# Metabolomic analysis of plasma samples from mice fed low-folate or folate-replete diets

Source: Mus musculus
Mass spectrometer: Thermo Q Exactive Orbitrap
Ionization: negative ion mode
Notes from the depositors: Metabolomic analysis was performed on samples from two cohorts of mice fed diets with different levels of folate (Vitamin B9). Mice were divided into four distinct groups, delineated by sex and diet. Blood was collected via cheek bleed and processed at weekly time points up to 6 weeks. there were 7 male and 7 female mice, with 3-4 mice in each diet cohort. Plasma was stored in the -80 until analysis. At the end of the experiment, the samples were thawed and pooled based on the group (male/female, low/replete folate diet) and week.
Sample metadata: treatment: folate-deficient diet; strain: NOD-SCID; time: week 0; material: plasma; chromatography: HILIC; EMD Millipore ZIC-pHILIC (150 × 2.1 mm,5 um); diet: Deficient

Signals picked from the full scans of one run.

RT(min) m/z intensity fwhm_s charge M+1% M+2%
2.10 209.082 3.0e5 6 - - -
2.10 305.143 2.9e5 7 - - -
2.10 248.093 2.7e5 5 - - -
2.10 303.182 2.5e5 9 - - -
2.10 373.151 1.9e5 10 - - -
2.10 269.176 1.9e5 13 - - -
2.10 329.161 1.5e5 10 - - -
2.10 207.067 1.4e5 8 - - -
2.10 591.320 1.2e5 6 - - -
2.10 361.203 1.0e5 5 - - -
2.10 239.093 8.3e4 20 - - -
2.12 295.156 3.2e5 12 - - -
2.12 213.023 2.9e5 6 - - -
2.12 238.109 2.8e5 31 - - -
2.12 583.258 2.4e5 12 1 49 -
2.12 279.136 2.2e5 7 - - -
2.12 240.125 1.6e5 10 - - -
2.12 250.054 1.3e5 5 - - -
2.12 130.931 1.2e5 7 - - -
2.12 473.328 1.2e5 9 - - -
2.12 423.276 1.1e5 6 - - -
2.12 313.120 9.9e4 6 - - -
2.12 784.591 8.9e4 19 - - -
2.12 429.374 7.8e4 15 - - -
2.12 873.675 7.1e4 36 - - -
2.14 159.103 4.4e5 12 - - -
2.14 285.207 3.8e5 7 - - -
2.14 201.150 2.5e5 6 - - -
2.14 142.100 2.3e5 5 - - -
2.14 285.171 2.0e5 7 - - -
2.14 305.161 1.9e5 6 - - -
2.14 229.145 1.7e5 18 - - -
2.14 198.023 1.4e5 6 - - -
2.14 196.098 1.4e5 8 - - -
2.14 153.092 1.3e5 16 - - -
2.16 303.128 5.4e5 5 - - -
2.16 281.161 5.3e5 7 - - -
2.16 303.146 4.0e5 7 - - -
2.16 173.119 3.9e5 8 - - -
2.16 283.192 3.1e5 6 - - -
2.16 145.087 2.8e5 5 - - -
2.16 254.140 2.7e5 6 - - -
2.16 527.084 2.4e5 6 - - -
2.16 245.140 2.4e5 8 - - -
2.16 127.077 2.2e5 7 - - -
2.16 201.114 1.9e5 17 - - -
2.16 199.134 1.8e5 22 - - -
2.16 169.087 1.7e5 13 - - -
2.16 227.129 1.6e5 15 - - -
2.16 213.114 1.5e5 9 - - -
2.16 344.209 1.4e5 6 - - -
2.16 700.504 9.3e4 9 - - -
2.16 111.045 7.1e4 12 - - -
2.18 216.124 5.4e5 5 - - -
2.18 241.085 4.1e5 5 - - -
2.18 250.158 4.1e5 6 - - -
2.18 315.182 4.0e5 5 - - -
2.18 385.188 3.7e5 7 - - -
2.18 273.171 3.5e5 6 - - -
2.18 179.035 3.5e5 5 - - -
2.18 255.161 3.4e5 16 - - -
2.18 258.171 3.3e5 10 - - -
2.18 257.148 3.1e5 3 - - -
2.18 383.172 3.0e5 6 - - -
2.18 175.098 2.8e5 5 - - -
2.18 380.258 2.8e5 8 - - -
2.18 163.077 2.6e5 8 - - -
2.18 188.039 2.1e5 6 - - -
2.18 271.155 2.0e5 9 - - -
2.18 176.054 1.9e5 5 - - -
2.18 297.171 1.9e5 23 - - -
2.18 162.023 1.8e5 6 - - -
2.18 113.025 1.7e5 5 - - -
2.18 185.082 1.7e5 13 - - -
2.18 189.114 1.7e5 7 - - -
2.18 211.098 1.6e5 10 - - -
2.18 401.183 1.6e5 14 - - -
2.18 215.093 1.6e5 6 - - -
2.18 376.227 1.5e5 7 - - -
2.18 199.098 1.5e5 15 - - -
2.18 244.156 1.5e5 6 - - -
2.18 487.307 1.5e5 13 - - -
2.18 299.187 1.5e5 10 - - -
2.18 345.120 1.5e5 6 - - -
2.18 154.088 1.5e5 5 - - -
2.18 219.124 1.4e5 6 - - -
2.18 243.124 1.4e5 5 - - -
2.18 221.119 1.4e5 7 - - -
2.18 227.093 1.4e5 10 - - -
2.18 313.087 1.4e5 5 - - -
2.18 814.073 1.3e5 5 - - -
2.18 241.108 1.3e5 8 - - -
2.18 285.135 1.1e5 10 - - -
2.18 213.077 1.0e5 20 - - -
2.18 297.135 8.7e4 13 - - -
2.18 909.970 7.8e4 13 - - -
2.19 277.112 5.4e5 5 - - -
2.19 135.009 5.1e5 9 - - -
2.19 241.145 3.8e5 7 - - -
2.19 109.030 3.5e5 8 - - -
2.19 170.083 3.2e5 12 - - -
2.19 339.157 2.9e5 5 - - -
2.19 163.040 2.7e5 14 - - -
2.19 281.140 2.4e5 8 - - -
2.19 214.109 2.3e5 5 - - -
2.19 261.135 2.2e5 10 - - -
2.19 128.085 2.2e5 5 - - -
2.19 301.166 1.9e5 7 - - -
2.19 149.061 1.9e5 8 - - -
2.19 457.209 1.5e5 3 - - -
2.19 229.109 1.4e5 10 - - -
2.19 246.208 1.3e5 7 - - -
2.19 204.982 1.2e5 10 - - -
2.19 321.138 1.2e5 3 - - -
2.19 135.045 1.1e5 13 - - -
2.19 393.265 1.0e5 8 - - -
2.19 491.339 1.0e5 6 - - -
2.19 287.151 9.8e4 8 - - -
2.19 489.323 9.6e4 10 - - -
2.19 327.218 8.0e4 8 - - -
2.21 202.109 4.1e5 13 - - -
2.21 329.031 2.4e5 10 - - -
2.21 164.072 2.3e5 15 - - -
2.21 400.199 1.5e5 6 - - -
2.21 91.055 7.4e4 15 - - -
2.23 267.160 2.1e5 15 - - -
2.23 243.160 1.0e5 15 - - -
2.23 763.517 5.7e4 26 - - -
2.23 94.180 5.2e4 9 - - -
2.25 321.148 1.8e5 9 - - -
2.25 317.034 1.7e5 10 - - -
2.25 328.123 1.3e5 8 - - -
2.25 181.160 1.1e5 13 - - -
2.25 351.159 7.7e4 7 - - -
2.25 241.181 4.7e4 12 - - -
2.25 98.398 4.6e4 11 - - -
2.27 182.046 3.7e5 14 1 15 -
2.27 215.002 3.3e5 9 - - -
2.27 223.171 2.7e5 21 - - -
2.27 242.050 1.3e5 14 - - -
2.29 170.997 2.0e5 14 - - -
2.29 144.046 9.0e4 9 - - -
2.29 909.555 5.6e4 8 - - -
2.31 225.114 1.9e5 49 - - -
2.31 116.929 9.7e4 104 - - -
2.31 201.077 8.7e4 46 - - -
2.31 234.974 7.3e4 7 - - -
2.33 232.024 1.1e5 14 - - -
2.33 248.974 9.2e4 199 - - -
2.33 176.987 7.8e4 7 - - -
2.33 105.056 6.0e4 13 - - -
2.33 272.060 5.0e4 6 - - -
2.33 206.078 4.5e4 11 - - -
2.33 143.916 4.5e4 9 - - -
2.35 93.035 2.7e5 11 - - -
2.35 130.088 2.0e5 34 - - -
2.35 293.016 1.8e5 11 - - -
2.37 203.002 4.1e5 10 - - -
2.37 146.025 1.7e5 13 - - -
2.37 160.041 4.9e4 8 - - -
2.37 149.010 4.1e4 10 - - -
2.39 112.986 4.0e5 10 - - -
2.39 767.548 4.0e4 6 - - -
2.41 133.087 8.2e4 13 - - -
2.41 174.023 7.2e4 15 - - -
2.41 173.015 7.0e4 8 - - -
2.41 261.150 6.4e4 25 - - -
2.43 116.907 5.4e4 7 - - -
2.43 177.092 5.2e4 36 - - -
2.43 762.552 4.9e4 15 - - -
2.43 136.041 4.5e4 21 - - -
2.43 203.093 4.4e4 55 - - -
2.43 128.072 4.0e4 12 - - -
2.45 182.082 1.0e5 30 - - -
2.45 91.065 7.5e4 8 - - -
2.45 271.062 6.9e4 8 - - -
2.45 200.011 4.5e4 13 - - -
2.45 139.077 4.2e4 14 - - -
2.47 79.957 3.3e5 8 - - -
2.47 368.973 1.0e5 6 - - -
2.47 593.151 9.3e4 7 - - -
2.47 218.997 8.8e4 10 - - -
2.47 164.036 5.8e4 21 - - -
2.47 746.517 5.3e4 17 - - -
2.47 96.287 4.5e4 29 - - -
2.49 151.040 2.7e5 27 - - -
2.49 469.129 2.1e5 10 1 30 -
2.49 125.900 2.0e5 11 - - -
2.49 174.984 4.6e4 8 - - -
2.49 118.904 4.4e4 8 - - -
2.49 673.484 4.2e4 20 - - -
2.51 173.053 2.4e5 12 - - -
2.51 269.046 1.8e5 16 - - -
2.51 149.001 1.4e5 12 - - -
2.51 138.020 8.4e4 83 - - -
2.51 136.017 6.5e4 13 - - -
2.51 206.997 5.6e4 12 - - -
2.51 221.075 5.4e4 16 - - -
2.51 221.082 4.5e4 36 - - -
2.51 132.057 4.2e4 34 - - -
